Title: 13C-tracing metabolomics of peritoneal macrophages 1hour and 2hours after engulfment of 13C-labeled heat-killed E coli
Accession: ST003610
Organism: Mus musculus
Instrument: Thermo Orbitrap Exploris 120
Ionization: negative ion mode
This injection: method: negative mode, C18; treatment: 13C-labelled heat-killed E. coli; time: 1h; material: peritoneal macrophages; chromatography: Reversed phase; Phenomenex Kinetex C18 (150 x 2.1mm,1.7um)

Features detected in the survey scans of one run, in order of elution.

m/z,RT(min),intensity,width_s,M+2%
103.040,1.00,3.0e5,4,-
93.021,1.00,1.1e5,5,-
98.025,1.00,8.0e4,2,-
136.892,1.01,1.8e5,2,-
68.014,1.01,1.3e5,4,-
120.032,1.01,2.7e5,2,-
101.024,1.01,1.4e5,2,-
161.894,1.02,8.8e4,58,-
156.895,1.02,1.2e5,13,-
134.895,1.03,5.7e5,6,-
80.917,1.03,3.8e5,1,-
98.025,1.03,7.9e4,1,-
158.893,1.03,7.3e4,2,-
126.965,1.04,4.2e5,2,-
96.970,1.05,4.0e5,3,-
83.025,1.05,2.9e5,2,-
75.009,1.05,1.1e5,4,-
115.040,1.05,9.9e4,15,-
164.896,1.05,8.7e4,19,-
109.041,1.05,5.6e4,16,-
101.024,1.05,1.5e5,2,-
93.021,1.06,1.0e5,1,-
118.927,1.06,5.5e4,4,-
103.040,1.06,2.6e5,14,-
83.025,1.07,2.9e5,2,-
126.965,1.07,4.1e5,1,-
118.927,1.07,5.4e4,2,-
93.021,1.08,1.1e5,1,-
75.009,1.08,9.3e4,1,-
96.970,1.09,3.8e5,10,-
89.024,1.09,1.1e5,13,-
80.002,1.10,7.5e4,9,-
118.927,1.10,5.6e4,3,-
120.032,1.10,2.9e5,13,-
92.928,1.10,6.0e4,2,-
127.001,1.12,4.3e5,4,-
177.968,1.12,2.8e5,31,-
93.021,1.12,1.1e5,4,-
126.965,1.13,4.3e5,4,-
158.893,1.13,7.3e4,5,-
136.892,1.13,1.8e5,1,-
96.960,1.13,6.2e4,6,-
78.919,1.14,3.6e5,4,-
83.025,1.14,2.8e5,5,-
164.072,1.14,7.0e4,13,-
98.025,1.14,8.7e4,4,-
121.030,1.15,6.6e4,27,-
134.895,1.15,5.3e5,1,-
80.917,1.15,3.8e5,12,-
126.965,1.17,4.3e5,2,-
96.960,1.17,6.5e4,9,-
156.895,1.18,1.2e5,25,-
127.001,1.19,4.4e5,6,-
162.893,1.19,2.1e5,46,-
114.934,1.19,1.1e5,16,-
93.021,1.19,1.1e5,5,-
126.965,1.19,4.2e5,1,-
83.025,1.19,2.8e5,4,-
75.009,1.19,1.3e5,9,-
89.024,1.19,1.1e5,10,-
98.025,1.19,1.0e5,3,-
164.896,1.19,9.4e4,37,-
86.025,1.22,5.5e4,65,-
126.965,1.22,4.2e5,1,-
80.002,1.22,7.7e4,5,-
136.892,1.23,1.6e5,3,-
159.894,1.23,1.3e5,59,-
83.025,1.24,2.5e5,2,-
101.024,1.24,1.4e5,4,-
68.014,1.24,1.3e5,4,-
98.025,1.24,8.3e4,1,-
120.032,1.26,2.9e5,6,-
93.021,1.26,1.1e5,3,-
126.965,1.26,4.2e5,2,-
136.892,1.26,1.7e5,1,-
80.002,1.26,7.4e4,3,-
115.040,1.27,8.7e4,1,-
96.970,1.27,2.8e5,15,-
136.892,1.28,1.8e5,2,-
134.895,1.28,5.5e5,5,-
126.965,1.28,4.1e5,2,-
101.024,1.29,1.6e5,2,-
115.040,1.29,8.8e4,8,-
127.001,1.30,4.2e5,15,-
80.917,1.31,3.9e5,4,-
83.025,1.31,2.8e5,3,-
136.892,1.31,1.6e5,2,-
93.021,1.31,1.2e5,4,-
176.950,1.31,6.2e4,40,-
238.870,1.31,5.7e4,52,-
98.025,1.31,8.5e4,4,-
112.986,1.32,3.0e5,4,-
114.934,1.32,9.8e4,8,-
68.014,1.32,1.2e5,2,-
101.024,1.33,1.4e5,3,-
136.892,1.33,1.3e5,3,-
103.040,1.34,2.6e5,12,-
84.991,1.34,7.1e4,25,-
134.895,1.35,4.7e5,2,-
126.965,1.35,4.4e5,3,-
75.009,1.35,1.3e5,4,-
68.014,1.35,1.2e5,2,-
98.025,1.35,8.6e4,5,-
78.919,1.37,3.6e5,17,-
134.895,1.37,4.9e5,3,-
120.032,1.37,2.9e5,1,-
136.892,1.39,1.4e5,1,-
89.024,1.39,1.1e5,14,-
126.965,1.39,4.0e5,1,-
112.986,1.40,3.0e5,5,-
80.917,1.41,3.7e5,5,-
83.025,1.41,2.6e5,5,-
132.923,1.41,8.1e4,39,-
118.927,1.41,5.6e4,12,-
114.934,1.41,9.7e4,2,-
80.002,1.41,7.6e4,8,-
158.893,1.41,7.4e4,4,-
96.960,1.41,6.9e4,8,-
237.871,1.41,5.9e4,47,-
75.009,1.42,1.4e5,4,-
115.040,1.42,9.4e4,2,-
134.895,1.42,5.3e5,8,-
126.965,1.42,4.3e5,9,-
136.892,1.42,1.6e5,2,-
134.895,1.43,4.6e5,1,-
101.024,1.43,1.3e5,1,-
83.025,1.44,2.3e5,2,-
68.014,1.46,1.1e5,4,-
120.032,1.46,3.0e5,11,-
158.893,1.46,7.3e4,13,-
83.025,1.48,2.5e5,6,-
240.871,1.48,8.1e4,53,-
118.927,1.48,6.0e4,7,-
98.025,1.49,8.1e4,4,-
162.893,1.50,2.0e5,15,-
136.892,1.50,1.7e5,2,-
103.040,1.51,2.8e5,12,-
114.934,1.51,1.0e5,8,-
96.960,1.51,6.6e4,17,-
93.021,1.52,1.1e5,12,-
156.895,1.52,1.0e5,12,-
115.040,1.52,1.0e5,9,-
101.024,1.53,1.4e5,7,-
112.986,1.54,3.2e5,6,-
80.917,1.57,3.8e5,11,-
207.942,1.57,5.9e4,46,-
136.892,1.57,1.5e5,2,-
126.965,1.59,4.1e5,3,-
112.986,1.59,3.4e5,3,-
93.021,1.59,1.2e5,3,-
116.972,1.59,1.3e5,10,-
75.009,1.59,1.1e5,7,-
188.972,1.60,5.9e4,31,-
126.965,1.60,4.1e5,2,-
134.895,1.60,4.4e5,1,-
177.968,1.60,3.4e5,22,-
136.892,1.60,1.5e5,3,-
112.986,1.61,3.4e5,2,-
115.040,1.62,1.0e5,4,-
98.025,1.62,9.4e4,6,-
83.025,1.62,2.1e5,4,-
126.965,1.63,4.1e5,1,-
136.892,1.64,1.4e5,1,-
201.026,1.64,1.2e5,2,-
98.025,1.64,8.1e4,2,-
83.025,1.64,2.1e5,1,-
101.024,1.64,1.5e5,5,-
93.021,1.64,1.0e5,2,-
126.965,1.65,4.4e5,1,-
202.987,1.65,1.8e5,34,-
136.892,1.65,1.2e5,2,-
187.098,1.66,1.4e5,2,-
176.950,1.66,7.3e4,25,-
103.040,1.67,5.2e5,1,-
112.986,1.67,3.9e5,1,-
221.958,1.67,2.6e5,63,-
176.970,1.67,7.6e4,62,-
134.047,1.67,2.3e5,1,-
126.965,1.68,4.1e5,2,-
222.956,1.68,8.0e4,59,-
83.025,1.69,2.6e5,6,-
199.007,1.69,1.2e5,1,-
164.072,1.69,5.7e4,1,-
237.067,1.69,5.5e4,1,-
247.119,1.69,7.2e4,1,-
217.108,1.69,5.4e4,6,-
220.960,1.70,1.9e5,63,-
177.968,1.70,3.6e5,12,-
116.907,1.70,2.2e5,1,-
118.904,1.70,1.8e5,2,-
174.955,1.70,1.6e5,50,-
201.113,1.70,1.2e5,2,-
187.010,1.70,1.0e5,11,-
375.166,1.70,9.4e4,2,-
268.059,1.70,8.6e4,1,-
188.972,1.70,8.6e4,12,-
160.897,1.70,7.8e4,1,-
120.901,1.70,6.4e4,1,-
218.960,1.70,5.9e4,56,-
275.114,1.71,2.9e5,1,-
